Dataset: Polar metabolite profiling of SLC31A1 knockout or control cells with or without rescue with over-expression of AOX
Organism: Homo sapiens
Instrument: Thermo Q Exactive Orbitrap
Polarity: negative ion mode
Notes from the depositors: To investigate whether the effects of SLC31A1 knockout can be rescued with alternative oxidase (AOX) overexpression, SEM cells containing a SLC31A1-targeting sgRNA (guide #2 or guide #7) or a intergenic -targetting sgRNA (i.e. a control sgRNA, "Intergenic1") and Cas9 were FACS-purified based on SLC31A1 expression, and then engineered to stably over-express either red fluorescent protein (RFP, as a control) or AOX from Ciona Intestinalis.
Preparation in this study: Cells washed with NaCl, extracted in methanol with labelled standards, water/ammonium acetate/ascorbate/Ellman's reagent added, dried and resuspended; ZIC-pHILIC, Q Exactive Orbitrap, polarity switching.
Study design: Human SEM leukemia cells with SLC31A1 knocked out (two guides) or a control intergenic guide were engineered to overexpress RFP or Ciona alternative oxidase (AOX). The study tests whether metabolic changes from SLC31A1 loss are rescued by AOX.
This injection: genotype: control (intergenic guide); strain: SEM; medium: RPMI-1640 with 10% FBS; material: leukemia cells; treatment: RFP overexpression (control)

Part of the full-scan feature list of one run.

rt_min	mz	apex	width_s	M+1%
3.22	109.987	1.9e5	12	-
3.22	184.894	1.4e5	7	-
3.22	265.028	1.1e5	3	-
3.24	106.996	5.8e5	6	-
3.24	341.957	1.5e5	9	-
3.26	294.961	1.2e6	32	-
3.27	123.999	1.2e6	6	-
3.27	170.958	9.7e5	32	-
3.27	152.983	7.1e5	6	-
3.27	94.996	5.9e5	12	-
3.27	136.004	4.0e5	19	-
3.29	155.986	1.1e6	16	-
3.29	212.965	8.0e5	15	-
3.29	230.947	7.8e5	25	-
3.29	520.964	5.0e5	15	-
3.29	232.994	4.2e5	3	-
3.29	106.736	2.9e5	19	-
3.29	295.964	2.5e5	6	-
3.29	335.947	2.4e5	10	-
3.31	430.930	8.3e5	21	-
3.32	130.023	9.1e5	12	-
3.32	426.705	3.2e5	7	-
3.32	87.996	3.1e5	7	-
3.32	108.003	2.9e5	6	-
3.34	293.968	1.4e6	18	-
3.34	142.963	1.3e6	37	-
3.34	73.029	7.0e5	6	-
3.34	416.947	5.6e5	12	-
3.34	155.963	5.4e5	15	-
3.34	237.052	5.3e5	6	-
3.34	302.967	3.7e5	8	-
3.37	153.988	1.3e6	6	-
3.37	220.019	1.0e6	4	-
3.37	121.041	7.5e5	15	-
3.37	187.961	5.1e5	6	-
3.37	138.002	4.8e5	7	-
3.37	198.014	4.8e5	6	-
3.41	277.992	1.1e6	9	-
3.42	99.009	1.5e6	12	-
3.42	259.970	9.6e5	9	-
3.42	268.047	6.4e5	25	-
3.42	189.979	6.4e5	6	-
3.42	384.944	6.0e5	4	-
3.44	152.983	1.5e6	12	-
3.44	229.016	9.8e5	6	-
3.44	127.972	8.5e5	24	-
3.46	197.481	1.2e6	10	-
3.46	261.958	7.8e5	10	-
3.46	231.955	7.1e5	6	-
3.49	175.486	1.4e6	10	-
3.49	353.975	1.4e6	10	-
3.49	87.996	1.0e6	7	-
3.49	156.996	9.0e5	7	-
3.49	234.970	8.0e5	7	-
3.51	212.018	1.0e6	7	-
3.51	138.942	6.8e5	7	-
3.54	136.994	6.8e5	6	-
3.56	258.025	1.3e6	8	-
3.56	156.001	9.9e5	7	-
3.59	140.991	9.9e5	12	-
3.59	76.748	4.7e5	6	-
3.61	241.974	1.3e6	4	-
3.64	306.844	9.0e5	3	-
3.66	200.984	1.4e6	6	-
3.66	167.988	7.5e5	10	-
3.69	235.978	1.4e6	9	-
3.71	139.029	8.3e5	7	-
3.73	234.985	8.2e5	10	-
3.73	291.957	9.9e5	11	-
3.73	155.989	9.1e5	6	-
3.75	258.034	7.4e5	9	-
3.75	303.957	6.1e5	18	-
3.76	108.004	1.1e6	6	-
3.76	310.978	1.1e6	7	-
3.76	395.052	9.9e5	3	-
3.76	302.015	8.3e5	16	-
3.76	255.233	6.6e5	10	-
3.78	173.007	1.2e6	12	-
3.78	243.989	1.1e6	7	-
3.81	241.975	1.4e6	15	-
3.81	139.023	1.2e6	25	-
3.83	234.985	1.3e6	10	-
3.83	198.014	1.1e6	15	-
3.83	76.748	9.3e5	13	-
3.88	306.842	1.2e6	11	-
3.88	293.967	1.0e6	4	-
3.88	286.971	1.0e6	6	-
3.91	140.991	1.3e6	10	-
3.91	228.008	1.3e6	6	-
3.91	257.939	1.1e6	7	-
3.93	234.970	1.3e6	12	-
3.96	88.107	1.3e6	7	-
3.96	154.047	1.1e6	9	-
3.98	306.842	1.2e6	4	-
3.98	197.006	1.1e6	12	-
4.00	200.984	1.3e6	12	-
4.00	138.942	1.3e6	41	-
4.03	138.002	9.3e5	9	-
4.05	88.107	1.4e6	6	-
4.05	235.978	1.1e6	3	-
4.08	429.936	1.3e6	7	-
4.08	138.968	1.1e6	7	-
4.08	618.958	9.7e5	3	-
4.10	213.987	1.4e6	12	-
4.10	302.015	1.2e6	16	-
4.13	197.006	1.3e6	7	-
4.15	273.992	7.2e5	6	-
4.15	255.233	5.8e5	15	-
4.18	94.981	1.3e6	9	-
4.22	258.034	1.3e6	9	-
4.22	259.949	7.2e5	9	-
4.23	156.001	1.4e6	9	-
4.30	228.997	1.2e6	6	-
4.35	307.128	1.3e6	13	-
4.35	76.748	1.1e6	18	-
4.37	303.957	7.9e5	13	-
4.37	78.906	1.2e6	32	-
4.37	181.992	1.2e6	10	-
4.42	255.233	4.7e5	9	-
4.42	156.996	1.4e6	7	-
4.42	228.997	9.2e5	6	-
4.45	379.008	1.4e6	13	-
4.60	154.048	1.4e6	7	-
4.60	78.906	1.3e6	16	-
4.62	201.997	1.4e6	9	-
4.64	260.013	1.0e6	10	-
4.64	235.978	1.4e6	6	-
4.67	234.970	1.3e6	6	-
4.69	303.957	9.4e5	22	-
4.72	302.015	1.5e6	46	-
4.72	428.935	1.4e6	23	-
4.74	259.096	9.6e5	4	-
4.74	141.985	1.5e6	7	-
4.74	307.129	1.4e6	6	-
4.74	198.986	1.2e6	6	-
4.74	292.965	9.5e5	4	-
4.77	138.002	1.3e6	6	-
4.79	153.946	1.3e6	28	-
4.81	261.227	8.6e5	9	-
4.86	259.949	8.6e5	6	-
4.87	176.984	1.4e6	16	-
4.92	229.000	1.4e6	4	-
4.96	78.906	1.5e6	15	-
5.03	273.992	7.9e5	10	-
5.08	302.015	1.0e6	6	-
5.11	307.128	1.3e6	12	-
5.11	78.906	1.1e6	13	-
5.14	88.107	1.3e6	6	-
5.18	244.007	8.5e5	3	-
5.21	230.995	1.1e6	6	-
5.24	201.996	1.1e6	6	-
5.26	108.004	1.1e6	12	-
5.26	302.015	9.8e5	6	-
5.28	147.015	7.6e5	7	-
5.28	146.007	5.7e5	6	-
5.30	243.989	5.2e5	12	-
5.31	153.945	7.1e5	7	-
5.33	618.959	6.2e5	4	-
5.33	126.968	1.1e6	34	-
5.33	307.127	6.0e5	10	-
5.36	156.001	9.6e5	12	-
5.36	230.008	8.5e5	13	-
5.36	243.985	8.5e5	7	-
5.36	416.947	6.3e5	4	-
5.36	201.002	5.7e5	10	-
5.36	78.906	5.0e5	7	-
5.38	302.015	3.3e5	3	-
5.38	217.021	9.0e5	9	-
5.38	235.978	4.0e5	3	-
5.41	594.978	5.8e5	4	-
5.43	179.996	1.1e6	12	-
5.43	168.046	7.1e5	7	-
5.43	138.980	6.6e5	6	-
5.46	257.875	9.5e5	7	-
5.46	259.970	8.3e5	22	-
5.46	273.006	7.6e5	9	-
5.46	175.025	7.1e5	12	-
5.46	189.979	5.5e5	6	-
5.46	277.009	4.4e5	10	-
5.48	228.951	9.0e5	9	-
5.48	246.023	5.7e5	16	-
5.48	396.175	2.9e5	4	-
5.50	394.882	8.5e5	5	-
5.50	262.988	7.0e5	12	-
5.50	257.938	5.0e5	5	-
5.51	212.018	7.2e5	10	-
5.51	261.062	6.6e5	17	-
5.51	230.008	5.9e5	6	-
5.51	122.007	5.0e5	9	-
5.53	156.001	7.6e5	16	-
5.53	338.958	6.3e5	33	-
5.53	302.015	4.9e5	8	-
5.56	292.965	1.1e6	25	-
5.56	111.994	8.2e5	9	-
5.56	122.025	5.9e5	9	-
5.56	760.972	5.0e5	7	-
5.58	277.990	1.4e6	10	-
5.58	170.020	8.1e5	9	-
5.58	159.030	7.8e5	19	-
5.61	108.003	6.3e5	18	-
5.62	594.978	4.2e5	15	-
5.63	261.974	1.1e6	10	-
5.63	154.995	8.6e5	7	-
5.63	87.996	8.3e5	6	-
5.63	202.987	6.8e5	21	-
5.63	178.987	4.7e5	6	-
5.65	307.004	1.1e6	16	-
5.65	759.974	8.7e5	9	-
5.65	795.941	5.9e5	13	-
5.68	141.019	1.4e6	19	-
5.68	175.025	8.6e5	37	-
5.68	255.233	7.7e5	50	-
5.68	258.027	6.1e5	8	-
5.70	394.776	5.1e5	6	-
5.70	257.881	3.4e5	6	-
5.70	85.029	8.7e5	28	-
5.70	123.986	6.4e5	22	-
5.70	257.938	5.8e5	9	-
5.72	303.957	2.3e5	13	-
5.73	154.048	4.8e5	16	-
5.73	243.985	4.1e5	12	-
5.75	243.990	3.7e5	9	-
5.75	394.750	1.0e6	7	-
5.75	198.002	8.3e5	21	-
5.75	277.990	8.2e5	7	-
5.75	353.975	5.3e5	6	-
5.75	307.128	3.8e5	17	-
5.78	147.030	1.1e6	24	-
5.78	197.481	6.7e5	16	-
5.78	618.958	4.7e5	4	-
5.78	200.013	4.6e5	7	-
5.80	759.975	9.6e5	15	-
5.80	87.996	7.0e5	6	-
5.80	179.996	4.9e5	16	-
5.82	261.062	2.4e5	3	-
5.83	112.988	1.2e6	29	-
5.83	257.875	1.2e6	16	-
5.83	154.996	8.7e5	10	-
5.83	102.020	7.9e5	22	-
5.83	286.920	4.1e5	5	-
5.85	145.014	8.3e5	32	-
5.85	215.988	4.7e5	7	-
5.85	78.906	2.6e5	18	-
5.87	394.742	5.7e5	6	-
5.88	310.977	3.4e5	6	-
5.88	180.988	3.3e5	10	-
5.90	594.979	6.5e5	6	-
5.90	88.107	4.8e5	15	-
5.92	428.934	1.3e6	31	-
5.92	395.180	1.2e6	5	-
5.92	586.993	9.9e5	44	-
5.92	395.914	7.5e5	53	-
5.92	262.988	9.7e5	17	-
5.92	87.996	8.3e5	7	-
5.92	201.021	5.1e5	16	-
5.92	760.970	5.0e5	9	-
5.92	174.002	4.7e5	10	-
5.92	153.946	4.0e5	7	-
5.92	306.843	3.5e5	15	-
5.94	395.036	1.3e6	15	-
5.94	395.188	1.0e6	6	-
5.94	307.015	4.8e5	16	-
5.95	416.947	8.5e5	19	-
5.95	307.004	8.4e5	12	-
5.95	228.951	6.8e5	21	-
5.95	108.003	5.5e5	6	-
5.95	139.985	4.6e5	10	-
5.95	258.026	2.6e5	11	-
5.97	222.982	4.5e5	10	-
5.97	88.106	3.5e5	7	-
6.00	226.009	8.9e5	6	-
6.00	123.994	7.3e5	25	-
6.00	87.009	3.8e5	7	-
6.02	154.996	8.7e5	7	-
6.02	258.093	8.3e5	3	-
6.02	232.994	5.1e5	7	-
6.02	270.042	5.1e5	4	-
6.02	212.018	3.5e5	7	-
6.02	277.009	2.4e5	3	-
6.05	395.177	1.3e6	5	-
6.05	338.958	6.0e5	21	-
6.05	108.003	5.6e5	6	-
6.05	111.994	3.6e5	6	-
6.05	379.979	3.2e5	9	-
6.05	154.048	3.2e5	7	-
6.07	396.022	5.1e5	7	-
6.07	106.996	9.2e5	6	-
6.07	351.012	4.2e5	6	-
6.07	214.987	3.9e5	18	-
6.07	98.994	2.4e5	15	-
6.09	399.962	2.6e5	6	-
6.10	394.761	1.4e6	6	-
6.10	164.018	6.4e5	21	-
6.10	75.009	3.2e5	10	-
6.12	258.957	1.4e5	7	-
6.12	273.999	1.3e5	6	-
6.12	222.982	4.7e5	6	-
6.12	458.909	4.6e5	18	-
6.12	179.996	3.9e5	6	-
6.12	202.987	3.2e5	13	-
6.14	286.920	2.9e5	18	-
6.15	87.997	7.8e5	13	-
6.15	88.107	3.7e5	6	-
6.15	277.009	2.5e5	15	-
6.17	106.996	9.0e5	7	-
6.17	167.988	4.8e5	41	-
6.17	368.011	2.4e5	6	-
6.17	76.748	2.1e5	7	-
6.19	270.042	1.8e5	6	-
6.21	306.957	4.7e5	6	-
6.21	307.015	3.4e5	12	-
6.22	277.991	9.0e5	25	-
6.22	307.004	7.4e5	13	-
6.22	258.977	5.2e5	6	-
6.22	175.486	4.3e5	7	-
6.22	243.990	3.1e5	16	-
6.24	307.127	3.0e5	4	-
6.24	154.996	8.8e5	12	-
6.24	108.003	5.2e5	15	-
6.24	85.029	4.3e5	10	-
6.24	154.048	3.4e5	7	-
6.24	625.953	2.3e5	4	-
6.27	306.967	1.0e6	10	-
6.27	230.982	9.1e5	14	-
6.27	277.996	7.7e5	6	-
6.27	258.091	7.2e5	7	-
6.27	143.108	4.2e5	10	-
6.27	88.107	3.6e5	12	-
6.27	201.021	3.5e5	6	-
6.27	111.994	2.7e5	7	-
6.29	258.000	7.5e5	6	-
6.29	139.023	7.2e5	25	-
6.29	174.002	3.9e5	6	-
6.29	760.971	3.3e5	6	-
6.31	306.957	5.3e5	6	-
6.32	307.004	6.8e5	10	-
6.32	813.927	4.5e5	6	-
6.32	156.001	4.1e5	6	-
6.32	306.842	2.6e5	5	-
6.32	625.953	2.1e5	10	-
6.34	152.985	8.9e5	6	-
6.34	368.011	3.3e5	3	-
6.34	154.047	2.8e5	15	-
6.37	153.993	1.3e6	6	-
6.37	352.981	3.7e5	6	-
6.37	78.906	1.8e5	7	-
6.39	395.926	6.1e5	33	-
6.39	396.909	3.5e5	7	-
6.41	395.051	6.7e5	19	-
6.41	307.015	3.4e5	7	-
6.41	399.960	2.8e5	12	-
6.42	154.996	8.1e5	4	-
6.42	157.124	4.0e5	36	-
6.42	396.936	3.7e5	10	-
6.44	257.945	2.5e5	7	-
6.44	283.264	2.7e5	6	-
6.44	111.994	2.0e5	12	-
6.44	258.027	1.8e5	6	-
6.46	395.947	1.3e6	9	-
6.47	395.170	1.1e6	9	-
6.47	152.985	1.0e6	10	-
6.47	395.995	6.6e5	6	-
6.47	246.023	4.6e5	9	-
6.47	164.018	3.8e5	4	-
6.47	88.106	2.6e5	12	-
6.47	139.985	2.0e5	9	-
6.49	257.871	5.0e5	6	-
6.49	126.968	3.6e5	9	-
6.49	305.970	3.3e5	6	-
6.49	156.001	3.0e5	19	-
6.49	182.995	2.6e5	6	-
6.49	98.994	1.8e5	16	-
6.52	168.984	2.9e5	9	-
6.52	248.974	2.8e5	9	-
6.54	153.946	3.0e5	36	-
6.57	394.757	1.3e6	10	-
6.59	395.036	8.2e5	14	-
6.59	394.883	4.6e5	12	-
6.59	812.925	1.3e6	48	-
6.59	153.993	9.2e5	6	-
6.59	759.975	7.8e5	49	-
6.59	106.996	4.9e5	6	-
6.59	587.995	1.2e5	3	-
6.62	394.744	3.4e5	3	-
6.62	94.996	3.0e5	9	-
6.62	378.970	2.3e5	15	-
6.62	88.107	2.2e5	10	-
6.62	154.048	2.2e5	15	-
6.62	396.183	2.1e5	8	-
6.62	307.130	1.8e5	7	-
6.63	625.953	2.0e5	18	-
6.64	394.987	1.5e6	7	-
6.64	112.988	5.6e5	7	-
6.64	813.927	5.1e5	31	-
6.64	154.996	5.1e5	16	-
6.64	316.040	2.3e5	5	-
6.64	156.996	2.3e5	19	-
6.67	148.994	7.7e5	16	-
6.67	258.095	2.9e5	15	-
6.67	270.042	2.5e5	6	-
